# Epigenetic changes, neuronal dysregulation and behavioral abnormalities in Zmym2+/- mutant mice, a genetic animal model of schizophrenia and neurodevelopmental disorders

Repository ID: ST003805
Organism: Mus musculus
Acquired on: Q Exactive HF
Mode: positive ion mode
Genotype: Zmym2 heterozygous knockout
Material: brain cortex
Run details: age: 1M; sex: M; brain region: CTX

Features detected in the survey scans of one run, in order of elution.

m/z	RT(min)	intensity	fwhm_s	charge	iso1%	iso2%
158.027	0.42	2.9e6	2	1	7	4
176.055	0.42	4.9e5	1	-	-	-
223.988	0.42	3.7e5	1	-	-	-
182.962	0.42	2.5e5	1	-	-	-
182.985	0.42	2.0e6	2	1	5	31
147.076	0.42	1.9e6	1	1	4	-
130.050	0.42	1.2e6	1	1	6	-
114.066	0.42	9.6e5	1	1	3	-
158.961	0.42	7.7e5	1	-	-	-
134.045	0.42	7.5e5	1	-	-	-
159.969	0.42	5.6e5	1	-	-	-
104.071	0.42	5.3e5	2	1	4	-
137.046	0.42	5.2e5	1	-	-	-
113.964	0.42	4.8e5	1	-	-	-
97.969	0.42	4.6e5	1	-	-	-
84.044	0.42	3.8e5	5	-	-	-
184.073	0.42	3.7e5	2	-	-	-
139.963	0.42	2.8e5	1	-	-	-
231.116	0.43	1.6e6	3	1	11	5
117.139	0.43	2.6e6	2	1	6	-
118.123	0.43	4.1e5	2	1	7	-
146.165	0.44	1.9e6	2	1	7	-
118.086	0.44	8.1e5	1	1	6	-
247.167	0.44	5.8e5	5	-	-	-
72.081	0.44	4.8e5	1	1	6	5
174.205	0.44	3.8e5	4	-	-	-
102.128	0.44	2.0e6	1	-	-	-
146.165	0.45	1.8e6	2	1	7	-
125.987	0.45	1.1e6	2	-	-	-
124.087	0.45	2.7e5	2	-	-	-
72.081	0.45	5.3e5	1	1	6	9
87.092	0.45	2.8e5	3	1	7	-
117.139	0.45	2.8e6	3	-	-	-
201.233	0.45	1.2e6	4	-	-	-
182.985	0.45	8.0e5	2	-	-	-
128.144	0.45	7.5e5	2	1	8	-
167.013	0.45	3.8e5	4	-	-	-
89.107	0.45	3.0e5	3	-	-	-
102.128	0.46	2.1e6	4	-	-	-
125.987	0.46	9.4e5	2	-	-	-
196.170	0.46	8.1e5	2	-	-	-
116.107	0.46	5.2e5	2	1	7	-
171.186	0.46	5.1e5	3	-	-	-
100.076	0.47	1.9e6	2	-	-	-
198.185	0.48	1.3e6	2	-	-	-
196.170	0.48	8.5e5	1	-	-	-
100.076	0.49	1.8e6	2	-	-	-
201.233	0.49	7.5e5	2	-	-	-
117.139	0.49	1.5e6	1	-	-	-
125.987	0.49	6.2e5	1	-	-	-
118.086	0.49	5.6e5	1	-	-	-
118.123	0.49	3.0e5	2	-	-	-
196.170	0.49	8.0e5	1	-	-	-
128.144	0.49	5.8e5	2	-	-	-
171.186	0.49	5.7e5	3	1	12	-
116.107	0.49	5.3e5	3	-	-	-
143.154	0.49	2.4e5	6	1	9	-
198.185	0.50	1.3e6	2	-	-	-
100.076	0.51	2.0e6	2	-	-	-
760.584	0.51	1.3e6	1	1	48	10
75.100	0.51	1.1e6	5	-	-	-
734.569	0.51	9.3e5	1	1	48	10
118.065	0.51	3.1e5	3	-	-	-
166.098	0.51	2.4e5	1	-	-	-
444.405	0.52	2.8e5	10	1	27	6
124.087	0.52	1.4e6	2	-	-	-
125.071	0.52	2.9e5	1	-	-	-
100.112	0.53	1.3e6	3	-	-	-
100.076	0.53	2.1e6	3	1	6	-
124.087	0.53	1.4e6	1	-	-	-
158.027	0.53	4.1e5	1	-	-	-
158.027	0.54	3.6e5	2	-	-	-
116.107	0.54	2.5e5	2	-	-	-
118.065	0.54	2.4e5	1	-	-	-
196.170	0.55	8.6e5	3	-	-	-
198.185	0.56	1.4e6	4	-	-	-
125.071	0.56	3.6e5	2	-	-	-
124.087	0.56	1.7e6	2	-	-	-
100.076	0.57	2.0e6	2	-	-	-
158.027	0.58	2.6e5	3	-	-	-
173.201	0.59	8.7e5	24	-	-	-
201.233	0.59	3.9e5	8	-	-	-
100.076	0.59	2.0e6	2	-	-	-
198.185	0.59	1.3e6	6	-	-	-
100.112	0.59	1.0e6	3	-	-	-
102.128	0.59	9.2e5	5	-	-	-
114.066	0.60	4.5e5	6	-	-	-
124.087	0.61	2.6e6	2	1	6	-
116.107	0.61	2.6e5	4	-	-	-
124.087	0.62	2.5e6	1	-	-	-
100.112	0.63	6.7e5	4	-	-	-
100.076	0.64	2.1e6	2	-	-	-
125.071	0.64	4.4e5	3	-	-	-
123.092	0.64	2.5e5	6	-	-	-
196.170	0.65	8.0e5	3	-	-	-
102.128	0.67	7.0e5	4	-	-	-
145.170	0.69	9.5e5	3	-	-	-
125.071	0.69	4.6e5	3	-	-	-
166.098	0.71	4.0e5	14	-	-	-
100.076	0.71	1.8e6	3	-	-	-
102.128	0.71	8.9e5	3	-	-	-
196.170	0.72	8.0e5	4	-	-	-
171.186	0.72	3.8e5	3	-	-	-
102.128	0.72	8.9e5	1	-	-	-
116.107	0.72	2.4e5	2	-	-	-
198.185	0.73	1.3e6	2	-	-	-
123.092	0.73	2.9e5	5	-	-	-
125.071	0.73	4.6e5	2	-	-	-
102.128	0.74	9.7e5	1	-	-	-
171.186	0.74	4.4e5	1	-	-	-
100.076	0.75	1.9e6	1	-	-	-
116.107	0.75	2.9e5	2	-	-	-
145.170	0.75	1.0e6	4	-	-	-
100.076	0.76	1.9e6	3	-	-	-
171.186	0.76	5.1e5	1	-	-	-
102.128	0.78	1.1e6	4	-	-	-
116.107	0.78	3.0e5	3	-	-	-
125.071	0.78	4.7e5	3	-	-	-
143.154	0.79	2.6e5	3	-	-	-
198.185	0.79	1.3e6	9	-	-	-
100.076	0.79	1.7e6	1	-	-	-
100.112	0.80	7.1e5	13	-	-	-
171.186	0.80	5.5e5	7	-	-	-
114.066	0.80	3.8e5	16	-	-	-
100.076	0.81	1.9e6	4	-	-	-
201.233	0.81	4.1e5	26	-	-	-
123.092	0.81	3.1e5	4	1	9	-
102.128	0.82	1.2e6	4	-	-	-
116.107	0.83	2.9e5	2	-	-	-
125.091	0.85	2.6e5	1	-	-	-
166.098	0.87	4.3e5	9	-	-	-
102.128	0.88	9.4e5	3	-	-	-
123.092	0.88	3.5e5	4	-	-	-
145.170	0.90	8.2e5	2	-	-	-
171.186	0.90	4.2e5	2	-	-	-
125.090	0.91	2.9e5	1	-	-	-
102.128	0.93	8.9e5	5	-	-	-
116.107	0.93	2.4e5	3	-	-	-
100.076	0.94	1.8e6	2	-	-	-
296.045	0.95	4.8e5	28	1	6	-
100.076	0.96	1.8e6	2	-	-	-
166.098	0.96	4.7e5	3	-	-	-
123.092	0.97	3.6e5	6	1	9	-
100.076	0.98	1.8e6	2	-	-	-
173.201	0.99	6.0e5	10	-	-	-
145.170	0.99	8.9e5	1	-	-	-
196.170	0.99	8.4e5	15	-	-	-
100.112	1.00	6.6e5	9	-	-	-
100.076	1.00	1.8e6	1	-	-	-
198.185	1.00	1.3e6	11	1	14	1
125.071	1.00	5.3e5	7	-	-	-
196.170	1.01	8.3e5	4	-	-	-
125.071	1.02	5.3e5	4	-	-	-
145.170	1.03	9.6e5	5	-	-	-
123.092	1.03	3.7e5	4	1	8	-
195.088	1.03	3.0e5	34	-	-	-
100.076	1.04	1.9e6	1	-	-	-
100.076	1.05	1.8e6	2	-	-	-
166.098	1.05	4.7e5	2	-	-	-
123.092	1.06	3.7e5	3	-	-	-
100.076	1.08	1.8e6	2	-	-	-
198.185	1.08	1.4e6	1	-	-	-
166.098	1.08	4.6e5	1	-	-	-
760.629	1.08	2.9e5	5	1	48	12
313.273	1.09	2.6e5	4	-	-	-
100.112	1.11	6.2e5	17	-	-	-
166.098	1.15	4.9e5	4	-	-	-
114.066	1.15	2.5e5	4	-	-	-
100.076	1.15	1.8e6	6	-	-	-
357.278	1.15	1.6e6	5	-	-	-
145.170	1.15	9.5e5	4	-	-	-
125.071	1.15	4.6e5	5	-	-	-
198.185	1.16	1.3e6	6	-	-	-
196.170	1.16	8.0e5	6	-	-	-
102.128	1.16	7.3e5	3	-	-	-
171.186	1.16	3.4e5	4	-	-	-
125.091	1.16	3.0e5	3	-	-	-
145.170	1.17	8.8e5	7	-	-	-
668.491	1.17	3.1e5	5	1	32	6
358.281	1.17	2.8e5	5	1	7	-
125.071	1.18	4.8e5	1	-	-	-
196.170	1.21	7.8e5	3	-	-	-
123.092	1.21	3.9e5	3	1	10	-
100.076	1.21	1.8e6	2	-	-	-
171.186	1.24	2.5e5	14	-	-	-
100.076	1.24	1.8e6	2	-	-	-
166.098	1.25	5.4e5	6	-	-	-
123.092	1.25	4.1e5	3	1	7	-
100.076	1.29	1.9e6	3	-	-	-
166.098	1.29	6.0e5	3	-	-	-
102.128	1.31	3.0e5	5	-	-	-
74.096	1.34	2.8e6	1	-	-	-
100.076	1.34	2.0e6	4	-	-	-
126.092	1.35	2.7e5	7	-	-	-
166.098	1.35	6.7e5	4	-	-	-
145.170	1.40	4.9e5	3	-	-	-
100.076	1.41	2.0e6	4	-	-	-
114.066	1.41	2.8e5	18	-	-	-
74.097	1.43	1.7e6	2	-	-	-
166.098	1.43	7.8e5	4	-	-	-
125.071	1.43	7.6e5	23	-	-	-
123.092	1.45	5.1e5	12	-	-	-
100.076	1.46	2.1e6	3	-	-	-
166.098	1.46	7.8e5	2	1	10	-
145.170	1.46	4.2e5	5	-	-	-
195.088	1.46	3.8e5	23	-	-	-
126.092	1.46	3.2e5	5	1	8	-
140.107	1.47	2.4e5	30	-	-	-
125.090	1.47	4.5e5	4	-	-	-
198.185	1.50	1.6e6	21	-	-	-
195.088	1.50	3.7e5	7	-	-	-
196.170	1.50	9.8e5	18	-	-	-
74.096	1.51	1.3e6	4	-	-	-
100.076	1.51	1.8e6	2	-	-	-
100.076	1.53	2.0e6	6	-	-	-
145.170	1.53	3.7e5	3	-	-	-
197.081	1.56	2.1e6	2	1	15	-
795.628	1.57	1.0e6	5	1	56	18
684.202	1.59	4.3e5	4	1	57	35
662.572	1.59	1.8e6	4	1	47	10
686.571	1.59	2.9e5	5	-	-	-
532.440	1.59	2.7e5	5	1	34	-
610.183	1.60	8.1e5	4	1	48	30
709.514	1.60	6.6e5	4	1	27	-
680.479	1.61	2.4e6	6	1	46	11
536.166	1.61	1.2e6	4	1	39	23
658.540	1.61	6.8e5	4	1	48	-
660.557	1.61	3.8e5	4	-	-	-
708.511	1.62	1.4e6	4	-	-	-
634.540	1.62	4.6e5	4	-	-	-
682.362	1.64	7.8e5	3	1	40	9
100.076	1.66	1.8e6	5	-	-	-
654.332	1.66	2.7e6	4	1	37	8
198.185	1.66	1.5e6	6	-	-	-
637.305	1.66	9.2e5	4	1	35	7
196.170	1.67	9.7e5	6	-	-	-
145.170	1.67	2.9e5	9	-	-	-
195.088	1.67	2.7e5	8	-	-	-
550.556	1.67	3.2e5	4	1	39	-
429.373	1.68	1.3e6	4	-	-	-
430.380	1.68	7.7e5	4	1	32	5
420.332	1.68	3.6e5	4	1	24	-
403.232	1.68	2.9e5	4	1	23	-
100.076	1.69	1.7e6	1	-	-	-
198.185	1.70	1.5e6	2	-	-	-
166.098	1.70	5.3e5	11	-	-	-
284.295	1.70	4.9e5	4	1	19	-
125.071	1.70	4.8e5	8	-	-	-
256.263	1.71	4.3e5	4	1	16	-
149.023	1.72	4.2e5	3	1	9	-
279.159	1.72	3.7e5	3	1	19	-
163.075	1.72	6.8e5	2	1	9	-
531.408	1.73	6.3e5	2	1	35	6
343.154	1.73	3.1e5	2	1	17	-
161.132	1.74	3.6e5	1	-	-	-
92.336	1.75	4.2e5	1	-	-	-
105.070	1.75	2.4e5	1	-	-	-
189.112	1.76	1.4e6	1	-	-	-
341.305	1.76	4.3e5	4	1	18	-
313.273	1.76	4.2e5	3	1	21	-
339.289	1.76	4.0e5	3	1	21	-
383.367	1.76	4.0e5	3	-	-	-
395.367	1.76	3.7e5	3	1	32	-
381.351	1.76	3.0e5	3	-	-	-
91.054	1.76	8.7e5	2	-	-	-
135.117	1.76	7.8e5	1	-	-	-
285.257	1.76	3.0e5	4	-	-	-
149.133	1.77	5.7e5	4	1	11	-
370.368	1.77	4.0e5	4	-	-	-
233.226	1.77	2.8e5	4	-	-	-
92.336	1.77	1.8e6	4	-	-	-
161.133	1.77	1.6e6	4	1	15	-
92.337	1.77	1.5e6	4	-	-	-
243.211	1.77	1.1e6	4	-	-	-
135.117	1.77	1.0e6	3	1	11	-
175.148	1.77	9.6e5	4	1	17	-
147.117	1.77	8.6e5	4	1	13	-
121.102	1.77	7.9e5	4	-	-	-
95.085	1.77	6.6e5	4	1	9	-
257.226	1.77	6.4e5	4	1	20	-
203.180	1.77	6.4e5	4	1	15	-
105.070	1.77	6.4e5	2	-	-	-
92.587	1.77	5.1e5	4	-	-	-
92.588	1.77	4.3e5	4	-	-	-
107.086	1.77	3.9e5	3	-	-	-
119.086	1.77	3.6e5	4	-	-	-
259.242	1.77	3.4e5	4	-	-	-
273.257	1.77	3.3e5	3	-	-	-
229.195	1.77	3.1e5	4	-	-	-
313.289	1.77	3.1e5	4	1	27	-
123.117	1.77	2.7e5	4	-	-	-
247.242	1.77	2.6e5	4	1	21	-
109.101	1.78	5.3e5	5	-	-	-
189.164	1.78	5.2e5	4	1	19	-
217.195	1.78	3.0e5	4	-	-	-
219.211	1.78	5.8e5	4	-	-	-
351.180	1.78	5.2e5	5	1	25	-
125.579	1.78	4.1e5	5	-	-	-
205.195	1.78	3.4e5	4	1	19	-
127.076	1.78	2.9e5	6	-	-	-
121.322	1.78	2.5e5	4	-	-	-
111.081	1.78	2.5e5	5	-	-	-
81.070	1.79	6.8e5	4	1	10	-
508.275	1.79	3.9e5	5	-	-	-
189.112	1.79	2.9e6	3	1	9	-
149.096	1.79	1.5e6	5	1	14	-
105.070	1.79	4.8e5	3	-	-	-
125.577	1.79	4.6e5	5	-	-	-
153.091	1.79	3.9e5	4	-	-	-
467.279	1.79	3.7e5	4	1	38	-
319.190	1.79	3.1e5	5	1	25	-
121.321	1.79	2.8e5	5	-	-	-
171.102	1.80	1.0e6	5	1	14	-
411.326	1.80	2.8e5	3	1	23	-
381.315	1.80	1.5e6	6	1	35	5
91.054	1.81	1.7e6	4	1	8	-
383.331	1.81	1.5e6	5	1	29	15
507.272	1.81	1.2e6	5	-	-	-
532.354	1.81	5.7e5	6	1	17	-
277.128	1.81	3.4e5	7	1	20	-
189.112	1.82	2.2e6	2	-	-	-
223.988	1.83	1.4e6	7	1	7	4
401.341	1.83	7.1e5	3	1	25	-
630.618	1.83	6.9e5	2	1	44	8
523.246	1.83	6.0e5	5	1	33	-
250.988	1.83	5.1e5	3	-	-	-
628.602	1.83	3.0e5	2	1	42	-
98.984	1.83	2.9e5	4	-	-	-
420.311	1.83	2.8e5	1	-	-	-
353.196	1.83	2.8e5	7	1	22	-
182.962	1.83	2.5e5	7	-	-	-
646.613	1.84	1.3e6	2	1	47	-
267.172	1.84	1.0e6	1	-	-	-
620.597	1.84	6.5e5	2	1	34	-
255.211	1.84	3.5e5	2	1	19	-
283.242	1.84	3.0e5	2	1	19	-
205.144	1.84	2.8e5	6	-	-	-
267.172	1.85	1.2e6	2	1	13	-
594.583	1.86	3.1e5	3	1	48	-
198.185	1.86	1.4e6	2	-	-	-
592.566	1.87	1.7e6	3	1	41	6
574.555	1.87	4.6e5	3	1	40	-
141.132	1.88	6.0e5	3	-	-	-
141.134	1.88	4.6e5	3	-	-	-
538.520	1.89	1.7e6	2	1	44	10
115.076	1.89	2.9e5	3	-	-	-
520.509	1.89	6.2e5	2	1	43	7
536.504	1.90	1.0e6	2	1	31	-
196.170	1.90	9.2e5	4	-	-	-
586.517	1.90	4.0e5	3	-	-	-
100.076	1.90	1.9e6	9	-	-	-
366.373	1.90	8.0e5	3	1	31	-
163.148	1.90	4.7e5	1	-	-	-
518.494	1.90	2.9e5	2	1	42	-
191.143	1.91	1.4e6	1	-	-	-
81.070	1.91	2.6e5	1	-	-	-
173.133	1.91	2.2e6	1	-	-	-
340.357	1.91	6.2e5	3	1	25	-
596.291	1.91	2.9e5	3	-	-	-
211.169	1.92	8.6e5	1	-	-	-
192.146	1.92	4.6e5	1	-	-	-
196.170	1.92	1.0e6	1	-	-	-
339.340	1.92	6.6e5	3	-	-	-
212.173	1.92	2.5e5	5	-	-	-
100.076	1.93	1.8e6	1	-	-	-
84.584	1.93	8.0e5	4	-	-	-
84.585	1.93	6.6e5	3	-	-	-
321.315	1.93	4.5e5	3	1	34	-
242.175	1.93	5.9e5	4	1	13	-
237.185	1.93	3.5e5	4	1	22	-
163.148	1.94	2.8e6	3	1	11	-
431.384	1.94	2.5e6	4	1	28	-
254.211	1.94	2.3e6	4	1	17	-
211.169	1.94	2.0e6	3	-	-	-
95.085	1.94	2.0e6	4	1	8	5
193.159	1.94	1.9e6	4	1	12	-
181.159	1.94	1.6e6	4	1	9	-
170.154	1.94	1.6e6	4	1	12	-
192.151	1.94	1.5e6	3	1	14	-
227.164	1.94	1.3e6	4	1	15	-
723.660	1.94	1.2e6	2	1	48	12
175.148	1.94	1.2e6	4	1	11	-
256.227	1.94	9.6e5	5	1	17	-
408.308	1.94	9.6e5	2	1	24	-
114.092	1.94	8.3e5	5	-	-	-
91.054	1.94	8.3e5	6	-	-	-
199.193	1.94	8.2e5	3	1	16	-
272.222	1.94	7.9e5	4	1	16	-
107.086	1.94	7.6e5	4	1	8	-
128.107	1.94	7.5e5	4	-	-	-
126.092	1.94	7.3e5	4	-	-	-
227.187	1.94	6.9e5	3	-	-	-
149.133	1.94	6.5e5	3	-	-	-
118.065	1.94	6.3e5	5	1	8	-
387.193	1.94	6.0e5	3	1	23	-
93.070	1.94	5.5e5	4	-	-	-
131.086	1.94	5.4e5	3	-	-	-
123.117	1.94	5.1e5	4	-	-	-
385.146	1.94	5.0e5	3	1	21	-
97.065	1.94	5.0e5	4	-	-	-
